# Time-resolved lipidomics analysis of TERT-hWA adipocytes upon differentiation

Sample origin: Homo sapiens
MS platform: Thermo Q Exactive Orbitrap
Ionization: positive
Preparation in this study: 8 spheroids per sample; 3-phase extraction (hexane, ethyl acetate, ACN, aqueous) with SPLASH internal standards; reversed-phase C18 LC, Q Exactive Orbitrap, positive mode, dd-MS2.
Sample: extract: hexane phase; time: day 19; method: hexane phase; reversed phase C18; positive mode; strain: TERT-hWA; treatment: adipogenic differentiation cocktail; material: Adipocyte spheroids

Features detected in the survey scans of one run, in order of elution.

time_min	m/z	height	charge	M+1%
10.72	286.2743	4.5e4	-	-
10.72	615.4879	4.0e4	-	-
10.76	608.5260	1.2e5	1	55
10.76	585.4492	1.0e5	-	-
10.76	346.0096	6.3e4	-	-
10.76	334.8371	5.5e4	-	-
10.76	563.8219	4.9e4	-	-
10.76	330.2636	4.4e4	-	-
10.76	274.1646	4.2e4	-	-
10.81	670.1502	6.9e4	-	-
10.81	422.2905	3.4e4	-	-
10.85	480.1578	3.0e4	-	-
10.90	629.4556	1.1e5	-	-
10.90	533.4550	5.3e4	-	-
10.90	626.2160	4.8e4	-	-
10.90	381.3409	3.8e4	-	-
10.90	497.8314	2.9e4	-	-
10.94	613.4811	9.3e4	-	-
10.94	906.8255	4.0e4	-	-
10.94	278.2692	3.2e4	-	-
10.99	1072.3084	2.1e5	1	104
10.99	513.3713	5.0e4	-	-
10.99	352.2333	3.8e4	-	-
10.99	346.2226	3.7e4	-	-
10.99	415.1865	3.3e4	-	-
10.99	342.3004	3.1e4	-	-
10.99	265.1803	3.0e4	-	-
10.99	384.3474	3.0e4	-	-
10.99	408.3110	2.9e4	-	-
11.04	550.2182	2.1e5	1	45
11.04	283.1755	3.2e4	-	-
11.08	532.4403	1.6e5	-	-
11.08	560.4713	1.2e5	-	-
11.08	505.3642	7.2e4	-	-
11.08	553.3697	6.1e4	-	-
11.08	518.5149	5.7e4	-	-
11.08	576.5568	4.4e4	-	-
11.08	964.7855	3.1e4	-	-
11.08	337.2350	3.1e4	-	-
11.08	432.2811	2.9e4	-	-
11.08	312.2300	2.6e4	-	-
11.12	626.5361	2.6e5	1	40
11.12	619.4345	1.9e5	1	37
11.12	577.4447	3.8e4	-	-
11.12	392.3739	3.1e4	-	-
11.12	326.3420	2.9e4	-	-
11.12	407.2839	2.6e4	-	-
11.21	330.3005	3.3e4	-	-
11.21	291.8718	3.1e4	-	-
11.21	431.2381	2.5e4	-	-
11.21	322.2955	2.4e4	-	-
11.26	504.3609	2.1e5	-	-
11.26	269.0745	5.1e4	-	-
11.26	764.6387	4.2e4	-	-
11.26	521.3980	3.6e4	-	-
11.30	741.5651	1.0e5	1	47
11.30	736.6097	9.0e4	1	42
11.30	591.4019	3.5e4	-	-
11.30	293.2098	2.4e4	-	-
11.35	358.2507	2.2e5	-	-
11.35	372.0662	2.0e5	-	-
11.35	715.5493	7.7e4	1	62
11.35	710.5929	6.7e4	1	54
11.35	738.6250	5.1e4	-	-
11.35	638.5365	3.5e4	-	-
11.35	335.1748	3.3e4	-	-
11.35	329.1577	2.7e4	-	-
11.39	520.4736	7.0e4	-	-
11.39	644.4951	6.4e4	-	-
11.39	643.4922	6.2e4	-	-
11.39	497.2589	3.1e4	-	-
11.44	529.4622	3.9e4	-	-
11.48	385.2351	3.8e4	-	-
11.53	655.4921	1.9e5	1	35
11.53	909.2403	1.0e5	1	78
11.53	908.2390	1.0e5	-	-
11.53	639.4968	4.1e4	-	-
11.53	788.5539	3.6e4	-	-
11.53	409.2721	3.3e4	-	-
11.53	906.8274	3.0e4	-	-
11.53	810.7502	2.8e4	-	-
11.53	373.0698	2.7e4	-	-
11.57	650.5363	2.3e5	1	36
11.57	671.4653	8.4e4	-	-
11.57	678.5675	7.2e4	-	-
11.57	793.5090	5.0e4	-	-
11.57	715.4724	4.5e4	-	-
11.57	422.2903	3.5e4	-	-
11.57	444.2876	2.9e4	-	-
11.62	393.2872	3.6e4	-	-
11.66	848.2721	8.0e4	1	82
11.66	886.7685	4.1e4	-	-
11.66	300.2537	3.4e4	-	-
11.66	294.2641	2.7e4	-	-
11.70	596.6095	1.2e5	1	36
11.70	537.5702	6.4e4	-	-
11.70	359.2540	5.2e4	-	-
11.70	559.4728	5.0e4	-	-
11.70	949.7943	4.9e4	-	-
11.70	378.3581	4.5e4	-	-
11.70	468.8907	3.2e4	-	-
11.70	507.8590	3.1e4	-	-
11.70	313.2355	2.8e4	-	-
11.70	399.3087	2.7e4	-	-
11.75	624.6407	2.6e5	1	41
11.75	568.5782	2.2e5	1	39
11.75	610.6247	1.8e5	1	45
11.75	1096.0465	1.3e5	1	90
11.75	702.5362	4.4e4	-	-
11.75	740.7654	3.9e4	-	-
11.75	356.9097	3.5e4	-	-
11.75	257.0997	3.2e4	-	-
11.80	670.5622	1.2e5	-	-
11.80	675.5171	1.1e5	-	-
11.80	532.5308	6.9e4	-	-
11.80	427.8470	5.5e4	-	-
11.80	699.7961	3.5e4	-	-
11.80	265.1799	3.3e4	-	-
11.84	660.5348	2.2e5	1	44
11.84	653.4335	1.5e5	1	44
11.84	712.2345	8.8e4	1	64
11.84	637.4592	6.4e4	-	-
11.84	429.2614	4.0e4	-	-
11.84	311.1469	3.8e4	-	-
11.84	288.1806	3.7e4	-	-
11.84	638.5371	3.1e4	-	-
11.84	742.7621	3.0e4	-	-
11.88	638.5721	2.4e5	1	45
11.88	665.5128	3.9e4	-	-
11.88	280.0968	2.7e4	-	-
11.93	1146.3274	1.6e5	1	109
11.93	339.2887	7.1e4	-	-
11.93	421.8890	3.8e4	-	-
11.93	567.8923	3.1e4	-	-
11.93	544.8931	2.9e4	-	-
11.97	750.5468	2.9e5	1	61
11.97	743.4440	1.3e5	-	-
11.97	406.2805	1.1e5	-	-
11.97	705.4866	6.6e4	-	-
11.97	979.7585	6.4e4	1	67
11.97	256.8507	5.0e4	-	-
11.97	417.3775	4.8e4	-	-
11.97	299.1468	4.7e4	-	-
11.97	456.2303	4.1e4	-	-
11.97	294.2641	3.5e4	-	-
11.97	560.4236	3.3e4	-	-
12.02	558.5100	2.3e5	-	-
12.02	549.4878	2.1e5	1	35
12.02	313.2736	1.7e5	-	-
12.02	311.2572	1.6e5	-	-
12.02	657.4677	1.6e5	-	-
12.02	322.1863	1.5e5	-	-
12.02	1155.9726	1.3e5	-	-
12.02	633.4883	7.8e4	-	-
12.02	567.4989	7.5e4	-	-
12.02	280.2121	4.6e4	-	-
12.02	284.9935	3.2e4	-	-
12.02	516.4270	3.1e4	-	-
12.02	585.4782	3.0e4	-	-
12.06	717.3874	2.2e5	1	46
12.06	579.4403	1.3e5	-	-
12.06	474.4887	5.8e4	-	-
12.06	352.2482	4.2e4	-	-
12.06	408.3108	4.0e4	-	-
12.06	373.1396	3.7e4	-	-
12.06	429.8438	3.5e4	-	-
12.06	259.2056	3.2e4	-	-
12.11	285.1312	3.4e4	-	-
12.11	400.2334	3.0e4	-	-
12.15	641.5123	1.1e5	1	47
12.15	590.3978	9.8e4	-	-
12.15	636.5567	9.6e4	-	-
12.15	352.1030	3.9e4	-	-
12.19	337.2351	3.4e4	-	-
12.24	271.1154	4.6e4	-	-
12.24	267.1206	3.7e4	-	-
12.24	409.2719	3.3e4	-	-
12.28	255.0589	2.4e5	-	-
12.28	271.0329	6.9e4	-	-
12.28	574.5409	4.9e4	-	-
12.28	317.3052	3.7e4	-	-
12.28	258.2066	3.5e4	-	-
12.28	332.9992	3.2e4	-	-
12.33	569.4339	1.5e5	1	38
12.37	374.0632	1.9e5	-	-
12.42	324.2372	4.0e4	-	-
12.42	368.8717	4.0e4	-	-
12.46	381.2994	2.2e5	-	-
12.46	666.5667	1.9e5	1	49
12.46	736.6448	1.3e5	-	-
12.46	708.6128	1.0e5	-	-
12.46	694.5982	9.6e4	-	-
12.46	722.6291	8.3e4	-	-
12.46	1047.7845	8.2e4	1	70
12.46	751.5627	4.6e4	-	-
12.46	276.2171	4.2e4	-	-
12.46	432.2808	4.0e4	-	-
12.46	460.3060	3.7e4	-	-
12.46	280.1754	3.3e4	-	-
12.51	355.2823	7.4e4	-	-
12.51	551.5511	6.6e4	-	-
12.51	272.9446	4.6e4	-	-
12.51	381.3410	3.6e4	-	-
12.51	444.2876	3.5e4	-	-
12.51	389.3462	3.2e4	-	-
12.51	283.2256	3.2e4	-	-
12.55	764.6396	9.0e4	-	-
12.55	448.2912	4.6e4	-	-
12.55	269.1747	4.0e4	-	-
12.55	289.1411	3.1e4	-	-
12.60	640.5516	2.3e5	-	-
12.60	626.5895	9.7e4	-	-
12.60	696.6135	9.6e4	1	50
12.60	699.4768	9.4e4	-	-
12.60	668.5823	9.1e4	1	35
12.60	982.2572	9.1e4	-	-
12.60	626.5789	8.4e4	-	-
12.60	984.2563	7.8e4	-	-
12.60	769.5955	7.5e4	-	-
12.60	299.2582	5.7e4	-	-
12.60	631.5454	5.6e4	-	-
12.60	521.4582	5.2e4	-	-
12.60	383.3153	5.0e4	-	-
12.60	304.3001	4.3e4	-	-
12.60	766.5841	4.2e4	-	-
12.64	529.4619	2.2e5	1	40
12.64	597.4858	1.3e5	-	-
12.64	353.2681	1.1e5	-	-
12.64	710.6291	1.1e5	1	53
12.64	1021.7684	1.1e5	1	60
12.64	633.6156	8.5e4	-	-
12.69	759.5536	1.5e5	1	38
12.69	766.6555	1.3e5	1	55
12.69	712.6088	9.9e4	1	43
12.69	717.5642	9.6e4	-	-
12.69	626.4931	6.4e4	-	-
12.69	631.4477	5.1e4	-	-
12.69	305.2525	4.5e4	-	-
12.69	399.1784	3.7e4	-	-
12.69	429.3190	3.7e4	-	-
12.69	326.2686	3.2e4	-	-
12.73	683.5222	2.2e5	1	40
12.73	775.4979	1.5e5	-	-
12.73	698.5925	9.1e4	-	-
12.73	706.5978	8.9e4	1	51
12.73	803.6376	6.0e4	-	-
12.73	703.5469	5.8e4	-	-
12.73	699.4966	5.5e4	-	-
12.73	330.3003	3.6e4	-	-
12.78	770.5423	1.9e5	1	46
12.78	488.5036	7.0e4	-	-
12.78	283.1754	4.0e4	-	-
12.78	283.1512	3.4e4	-	-
12.83	621.4496	1.8e5	1	39
12.83	974.8124	3.8e4	-	-
12.83	366.2640	3.7e4	-	-
12.87	641.8386	7.2e4	-	-
12.87	470.8124	6.2e4	-	-
12.87	429.2613	4.9e4	-	-
12.87	820.7780	4.7e4	-	-
12.87	674.7751	4.5e4	-	-
12.87	393.2872	4.1e4	-	-
12.87	557.4460	4.0e4	-	-
12.87	286.2014	3.7e4	-	-
12.91	744.5268	2.2e5	1	50
12.91	590.5517	1.8e5	1	42
12.91	749.4818	1.3e5	1	52
12.91	492.4413	1.2e5	1	48
12.91	604.5646	8.3e4	-	-
12.91	943.7369	8.3e4	1	76
12.91	765.4537	5.8e4	-	-
12.91	772.5571	5.5e4	-	-
12.91	631.8096	5.1e4	-	-
12.91	332.9157	4.8e4	-	-
12.91	704.5838	4.7e4	-	-
12.91	494.8306	4.6e4	-	-
12.91	434.7807	4.1e4	-	-
12.91	257.0996	3.8e4	-	-
12.91	409.2720	3.5e4	-	-
12.91	317.3051	3.4e4	-	-
12.96	270.9778	6.2e4	-	-
12.96	301.9005	6.1e4	-	-
12.96	442.3028	4.9e4	-	-
12.96	335.2211	4.5e4	-	-
12.96	439.8723	4.3e4	-	-
12.96	285.2426	4.2e4	-	-
12.96	751.5641	4.2e4	-	-
12.96	964.7853	4.1e4	-	-
12.96	787.8418	4.0e4	-	-
12.96	560.4236	3.9e4	-	-
12.96	253.2162	3.8e4	-	-
12.96	303.2896	3.5e4	-	-
13.00	454.2932	5.4e4	-	-
13.00	293.1732	4.6e4	-	-
13.00	281.1651	4.4e4	-	-
13.00	422.2902	4.1e4	-	-
13.00	702.5361	3.9e4	-	-
13.00	289.1413	3.8e4	-	-
13.00	699.7963	3.8e4	-	-
13.00	432.2814	3.6e4	-	-
13.00	283.2257	3.5e4	-	-
13.05	337.2349	3.7e4	-	-
13.10	666.5676	1.6e5	1	46
13.10	455.3137	5.1e4	-	-
13.10	694.5994	3.8e4	-	-
13.14	302.1446	1.7e5	-	-
13.14	351.0995	1.7e5	-	-
13.14	671.5228	1.2e5	1	62
13.14	394.3016	5.4e4	-	-
13.14	687.4962	4.6e4	-	-
13.14	385.2351	4.5e4	-	-
13.14	335.1748	4.4e4	-	-
13.14	399.1784	3.8e4	-	-
13.14	284.1859	3.0e4	-	-
13.19	384.3474	3.5e4	-	-
13.19	253.1423	3.1e4	-	-
13.19	371.8847	3.0e4	-	-
13.23	645.5074	2.3e5	1	48
13.23	661.4803	7.9e4	-	-
13.23	716.4679	6.1e4	-	-
13.23	669.5869	4.6e4	-	-
13.23	391.1075	4.2e4	-	-
13.28	659.5008	1.6e5	-	-
13.28	596.6095	1.3e5	-	-
13.28	639.6598	7.1e4	-	-
13.28	672.7775	4.7e4	-	-
13.28	740.7646	3.9e4	-	-
13.32	652.6722	1.7e5	1	47
13.32	624.6414	7.8e4	-	-
13.32	728.5823	7.1e4	-	-
13.32	752.7909	5.2e4	-	-
13.32	886.7693	4.4e4	-	-
13.32	286.2016	3.2e4	-	-
13.37	339.2887	6.0e4	-	-
13.37	536.8033	5.6e4	-	-
13.37	350.9873	5.3e4	-	-
13.37	305.2522	4.0e4	-	-
13.37	280.2121	3.8e4	-	-
13.37	541.4504	3.7e4	-	-
13.37	274.1645	3.3e4	-	-
13.37	342.3005	3.1e4	-	-
13.41	640.5871	2.1e5	1	40
13.41	818.1892	1.6e5	1	71
13.41	577.5189	6.7e4	-	-
13.41	651.8675	6.3e4	-	-
13.41	267.1578	4.9e4	-	-
13.41	251.1635	4.2e4	-	-
13.41	283.1904	3.5e4	-	-
13.46	813.6584	2.4e5	1	50
13.46	349.0602	5.2e4	-	-
13.46	251.1276	4.8e4	-	-
13.50	787.6421	5.6e4	-	-
13.50	782.6870	4.9e4	-	-
13.50	346.2228	3.6e4	-	-
13.54	607.4707	2.3e5	1	39
13.54	348.9903	5.7e4	-	-
13.54	719.8546	4.7e4	-	-
13.54	276.2173	3.7e4	-	-
13.54	258.1703	3.7e4	-	-
13.54	284.9936	3.5e4	-	-
13.59	1058.2764	6.5e4	-	-
13.59	1056.2776	5.6e4	-	-
13.59	330.3005	3.9e4	-	-
13.59	258.2067	3.9e4	-	-
13.59	324.2373	3.7e4	-	-
13.63	726.2871	1.2e5	1	72
13.63	744.5282	5.5e4	-	-
13.63	807.6907	5.1e4	-	-
13.63	313.1621	5.0e4	-	-
13.68	476.9059	3.5e4	-	-
13.72	318.1911	5.2e4	-	-
13.72	499.9050	4.9e4	-	-
13.72	450.3579	4.3e4	-	-
13.77	711.5533	1.9e5	1	53
13.77	704.5809	1.4e5	-	-
13.77	252.9974	5.3e4	-	-
13.77	388.2546	5.1e4	-	-
13.77	274.2014	4.8e4	-	-
13.77	1075.8159	4.4e4	-	-
13.77	380.2798	4.1e4	-	-
13.77	429.3191	3.7e4	-	-
13.81	730.5994	1.4e5	1	53
13.81	764.6760	9.4e4	-	-
13.81	753.5256	6.4e4	-	-
13.81	736.6449	5.5e4	-	-
13.81	465.3776	5.4e4	-	-
13.81	263.0817	4.4e4	-	-
13.85	734.6288	9.8e4	-	-
13.85	409.3312	6.4e4	-	-
13.85	514.8763	6.1e4	-	-
13.85	299.1468	5.7e4	-	-
13.85	400.9031	4.9e4	-	-
13.85	288.1806	4.4e4	-	-
13.85	283.2260	3.7e4	-	-
13.90	1049.7992	2.3e5	1	67
13.90	786.5731	2.2e5	1	66
13.90	771.6107	2.1e5	1	51
13.90	695.5998	1.1e5	-	-
13.90	832.7025	8.5e4	-	-
13.90	329.2300	6.2e4	-	-
